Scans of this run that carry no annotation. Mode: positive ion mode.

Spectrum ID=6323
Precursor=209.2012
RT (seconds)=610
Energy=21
m/z  intensità (%)
209.201  100
167.034  1
149.023  4

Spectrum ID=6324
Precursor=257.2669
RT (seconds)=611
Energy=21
m/z  intensità (%)
257.267  100
195.013  2
194.009  1

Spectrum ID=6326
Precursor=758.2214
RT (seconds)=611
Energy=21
m/z  intensità (%)
758.222  100
710.516  3
657.671  3
603.528  3
527.583  3
503.109  16
452.731  2
429.089  16
415.035  14
399.965  2
359.028  15
355.069  14
341.018  6
299.062  24
281.051  15
239.095  6
225.043  6
221.085  7
184.073  22
149.045  9
146.906  2
121.090  2

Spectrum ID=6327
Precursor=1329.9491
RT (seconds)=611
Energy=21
m/z  intensità (%)
329.095  18
291.799  20
243.896  19
203.085  100
139.071  19

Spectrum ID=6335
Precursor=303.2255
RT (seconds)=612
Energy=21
m/z  intensità (%)
273.187  10
198.937  10
176.831  9
132.933  9
124.925  10
102.128  100
81.879  9
61.998  11

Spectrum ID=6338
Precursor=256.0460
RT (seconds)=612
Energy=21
m/z  intensità (%)
256.046  100
194.009  61
125.107  9

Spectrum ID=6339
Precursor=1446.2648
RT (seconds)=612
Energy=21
m/z  intensità (%)
1344.268  5
1290.503  6
872.448  15
871.447  100
854.448  7
853.434  52
717.443  10
620.207  6
591.591  5
576.502  13
575.503  65
547.471  9
415.084  6
337.864  6
296.951  25
278.940  47

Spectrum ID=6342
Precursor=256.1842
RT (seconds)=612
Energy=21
m/z  intensità (%)
256.184  100
194.009  5
125.107  1
88.076  1

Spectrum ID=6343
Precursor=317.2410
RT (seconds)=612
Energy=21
m/z  intensità (%)
309.137  9
307.808  9
299.161  11
288.944  9
113.903  10
110.985  10
102.128  100
58.060  9

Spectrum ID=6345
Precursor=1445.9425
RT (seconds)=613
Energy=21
m/z  intensità (%)
1445.942  100
1177.846  2
1148.911  2
982.810  2
899.479  2
881.468  2
871.446  21
853.436  13
843.414  3
825.400  2
735.905  2
717.442  3
706.613  2
598.880  2
575.503  19
565.816  2
547.472  3
463.222  2
296.952  8
278.941  9
173.207  2

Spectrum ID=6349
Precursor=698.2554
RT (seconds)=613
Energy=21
m/z  intensità (%)
698.253  100
663.694  22
612.136  17
457.995  16
444.654  16
417.297  19
412.037  20
402.020  17
392.340  17
369.122  23
295.102  21
254.173  17
239.095  58
225.043  27
221.084  36
179.232  19
149.045  23
121.020  18
102.128  31

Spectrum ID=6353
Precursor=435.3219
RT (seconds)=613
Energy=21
m/z  intensità (%)
435.325  100
232.045  29
202.912  22
107.099  29
50.903  29

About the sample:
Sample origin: Homo sapiens; human cytomegalovirus
Acquired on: Thermo Orbitrap Exploris 240
This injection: material: cultured primary fibroblast cells; treatment: HCMV infection with vehicle (water); time: 72 hours post infection; method: positive mode, reversed phase C18; strain: primary human foreskin fibroblasts (HFF); dna synthesis inhibtor: H20 Time
Project: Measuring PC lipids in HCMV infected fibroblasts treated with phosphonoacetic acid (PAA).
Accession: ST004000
